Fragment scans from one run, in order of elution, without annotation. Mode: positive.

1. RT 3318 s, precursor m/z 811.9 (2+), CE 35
#mz, Intensity
308.2, 4
666.2, 13
667.1, 7
680.2, 51
681.0, 36
722.8, 12
723.5, 8
736.7, 100
737.5, 70
788.7, 38
793.4, 5
794.1, 12
802.3, 8
995.5, 4
1065.7, 5
1066.5, 9
1067.5, 4
1164.6, 12
1165.5, 21
1166.5, 13
1222.7, 7
1223.6, 5

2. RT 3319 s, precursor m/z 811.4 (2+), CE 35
#mz, Intensity
666.2, 18
680.2, 69
681.0, 11
722.7, 16
723.5, 5
728.1, 7
736.3, 53
737.0, 100
788.2, 29
788.9, 7
793.2, 7
794.1, 11
801.9, 6
994.4, 4
1065.5, 9
1066.5, 6
1164.5, 19
1165.6, 16
1166.6, 4
1221.6, 6
1222.6, 8

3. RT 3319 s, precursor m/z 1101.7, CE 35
#mz, Intensity
339.2, 7
485.3, 15
486.2, 7
504.3, 7
598.4, 4
607.3, 10
647.3, 33
665.3, 100
891.4, 7
892.3, 6
970.4, 4
1043.5, 20
1083.7, 33

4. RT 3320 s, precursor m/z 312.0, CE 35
#mz, Intensity
177.1, 6
204.0, 19
206.0, 10
210.1, 6
211.2, 7
245.1, 5
246.1, 59
247.1, 18
248.1, 32
249.2, 4
269.3, 9
270.1, 54
283.2, 21
284.0, 100

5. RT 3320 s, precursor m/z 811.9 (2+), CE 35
#mz, Intensity
666.2, 8
666.9, 8
680.2, 52
681.0, 29
723.2, 14
728.0, 5
736.8, 100
737.6, 76
788.6, 25
789.5, 4
794.1, 13
802.2, 10
995.5, 4
1065.6, 6
1066.6, 7
1164.6, 8
1165.6, 19
1166.6, 10
1221.7, 4
1222.6, 8

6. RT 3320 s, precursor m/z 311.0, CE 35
#mz, Intensity
177.1, 6
202.1, 10
203.1, 9
204.0, 17
205.1, 17
209.0, 10
210.1, 8
244.1, 18
245.1, 33
246.1, 42
247.1, 68
248.1, 10
268.0, 29
269.0, 31
282.0, 60
283.0, 100

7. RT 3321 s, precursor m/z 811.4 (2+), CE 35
#mz, Intensity
666.3, 13
680.1, 52
681.0, 16
722.8, 15
727.7, 4
736.7, 100
737.5, 31
787.8, 6
788.4, 16
789.2, 8
793.3, 6
794.1, 5
1065.5, 6
1066.5, 6
1164.6, 11
1165.5, 18
1166.5, 5
1221.6, 5
1222.6, 6

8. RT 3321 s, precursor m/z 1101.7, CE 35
#mz, Intensity
339.2, 5
485.3, 13
486.3, 8
504.3, 4
514.3, 4
607.3, 10
646.8, 5
647.4, 24
665.3, 100
892.4, 6
970.6, 5
1043.5, 22
1083.6, 28

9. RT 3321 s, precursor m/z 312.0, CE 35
#mz, Intensity
177.0, 4
204.0, 21
206.0, 8
209.2, 4
210.2, 6
211.2, 5
245.3, 6
246.0, 54
247.1, 14
248.1, 31
269.3, 7
270.0, 53
283.2, 15
284.0, 100

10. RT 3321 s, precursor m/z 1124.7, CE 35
#mz, Intensity
994.6, 5
995.6, 7
1065.7, 69
1066.6, 100
1105.6, 16
1106.6, 26

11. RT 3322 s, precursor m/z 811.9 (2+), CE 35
#mz, Intensity
666.3, 11
667.0, 6
679.9, 10
680.5, 51
681.5, 6
722.9, 10
723.6, 5
736.9, 100
737.6, 33
788.4, 13
789.1, 10
793.6, 10
802.2, 7
1066.5, 6
1164.6, 6
1165.6, 16
1166.6, 7
1222.6, 8

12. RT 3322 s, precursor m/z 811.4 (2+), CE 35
#mz, Intensity
666.2, 18
680.2, 53
681.0, 13
722.9, 15
736.8, 100
737.6, 23
788.6, 21
793.5, 5
794.2, 6
1065.4, 6
1066.5, 7
1164.5, 9
1165.6, 15
1166.6, 5
1221.7, 4
1222.6, 8

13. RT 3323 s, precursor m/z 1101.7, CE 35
#mz, Intensity
339.3, 5
485.3, 19
486.2, 6
504.3, 5
607.3, 9
647.4, 29
665.3, 100
891.4, 7
892.3, 6
988.4, 4
1043.5, 20
1083.6, 31

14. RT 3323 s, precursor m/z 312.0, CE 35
#mz, Intensity
177.1, 5
204.0, 21
206.0, 10
210.1, 4
211.1, 7
246.0, 57
247.1, 14
248.0, 31
249.1, 5
270.0, 50
283.2, 14
284.0, 100

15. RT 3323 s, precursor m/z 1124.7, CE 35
#mz, Intensity
994.6, 8
995.6, 8
1038.7, 4
1065.7, 100
1066.6, 96
1105.6, 23
1106.7, 25

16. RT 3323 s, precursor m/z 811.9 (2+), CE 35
#mz, Intensity
666.1, 7
666.9, 12
680.1, 36
680.9, 44
723.2, 15
728.1, 6
736.7, 62
737.4, 100
788.8, 28
793.8, 8
794.6, 7
802.3, 5
995.6, 4
1066.7, 7
1164.7, 7
1165.7, 17
1166.6, 12
1222.6, 7
1223.6, 4

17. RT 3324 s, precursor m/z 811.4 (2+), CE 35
#mz, Intensity
665.8, 9
666.5, 14
680.1, 68
681.0, 13
722.7, 19
727.5, 4
728.1, 6
736.4, 100
737.0, 78
787.8, 11
788.6, 16
793.3, 6
794.2, 8
801.7, 10
994.4, 4
995.5, 5
1065.5, 9
1066.5, 6
1164.5, 23
1165.6, 16
1166.6, 6
1221.6, 10
1222.6, 6

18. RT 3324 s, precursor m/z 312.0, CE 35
#mz, Intensity
177.0, 7
204.0, 20
206.0, 9
210.0, 6
211.0, 7
245.2, 6
246.1, 58
247.2, 15
248.1, 32
269.1, 5
270.1, 52
283.1, 18
284.0, 100

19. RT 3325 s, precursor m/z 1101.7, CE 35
#mz, Intensity
339.1, 5
485.3, 16
486.2, 7
504.3, 5
607.3, 8
647.4, 29
665.3, 100
891.4, 7
892.4, 5
970.5, 4
988.3, 5
1043.5, 19
1083.6, 26

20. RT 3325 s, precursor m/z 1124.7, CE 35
#mz, Intensity
994.7, 7
995.7, 8
1038.7, 5
1065.8, 73
1066.7, 100
1105.8, 16
1106.7, 29

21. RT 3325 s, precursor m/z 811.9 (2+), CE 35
#mz, Intensity
666.4, 20
680.2, 49
681.0, 23
722.8, 12
723.4, 7
728.6, 6
736.8, 100
737.5, 51
788.4, 20
789.0, 12
793.7, 13
802.2, 9
1065.7, 5
1066.5, 8
1164.5, 8
1165.6, 19
1166.6, 11
1222.6, 9
1223.6, 5

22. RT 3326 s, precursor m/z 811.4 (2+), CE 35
#mz, Intensity
666.1, 12
680.1, 49
681.0, 10
722.7, 11
727.7, 5
736.6, 100
737.5, 20
788.3, 17
789.3, 4
793.7, 8
801.8, 5
1065.5, 6
1066.5, 5
1164.6, 14
1165.6, 12
1221.6, 5
1222.6, 7

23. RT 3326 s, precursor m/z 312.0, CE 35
#mz, Intensity
177.1, 4
203.9, 19
206.1, 10
209.1, 4
210.2, 6
211.1, 6
245.3, 6
246.1, 63
247.0, 16
248.0, 32
269.1, 5
269.9, 52
283.1, 18
284.1, 100

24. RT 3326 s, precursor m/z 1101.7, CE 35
#mz, Intensity
339.3, 4
485.3, 15
486.2, 7
607.3, 12
632.4, 4
647.3, 28
665.3, 100
891.4, 8
892.3, 6
970.5, 5
1043.5, 17
1083.6, 30

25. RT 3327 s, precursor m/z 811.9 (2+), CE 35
#mz, Intensity
666.3, 13
667.1, 4
680.3, 47
681.0, 19
723.2, 14
728.6, 4
736.8, 100
737.5, 38
788.6, 23
793.3, 4
794.1, 10
802.2, 6
995.5, 4
1065.6, 5
1066.5, 6
1164.5, 8
1165.6, 19
1166.6, 6
1222.5, 7

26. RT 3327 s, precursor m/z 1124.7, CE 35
#mz, Intensity
995.6, 7
1038.7, 5
1065.8, 43
1066.7, 100
1105.8, 8
1106.7, 25

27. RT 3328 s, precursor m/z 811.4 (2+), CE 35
#mz, Intensity
666.2, 24
680.1, 77
681.0, 15
722.7, 22
727.6, 5
728.4, 6
736.3, 64
737.0, 100
737.9, 5
788.1, 28
789.0, 6
793.2, 9
794.0, 8
801.7, 7
994.4, 6
1065.5, 12
1066.5, 8
1164.6, 19
1165.5, 17
1166.5, 7
1221.5, 8
1222.6, 8

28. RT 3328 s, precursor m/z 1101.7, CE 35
#mz, Intensity
339.2, 5
485.3, 14
486.3, 6
504.3, 4
607.3, 10
647.3, 28
665.3, 100
891.5, 6
892.4, 4
970.5, 5
1043.5, 18
1083.6, 27

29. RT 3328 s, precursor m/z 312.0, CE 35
#mz, Intensity
177.0, 6
204.0, 18
206.0, 10
209.1, 5
210.1, 6
211.1, 7
245.1, 6
246.0, 56
247.1, 20
248.1, 34
249.1, 4
269.9, 53
283.0, 16
284.0, 100

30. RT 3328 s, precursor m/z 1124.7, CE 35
#mz, Intensity
994.6, 5
995.7, 7
1038.6, 4
1065.7, 61
1066.7, 100
1105.8, 18
1106.7, 23

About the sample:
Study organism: Brassica oleracea var. capitata
Acquired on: LTQ-FT (Thermo Fisher Scientific)
This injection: treatment: 0t compost; organism: Brassica oleracea var. capitata; cultivar: YR Seisyun; tissue: leaf
Dataset: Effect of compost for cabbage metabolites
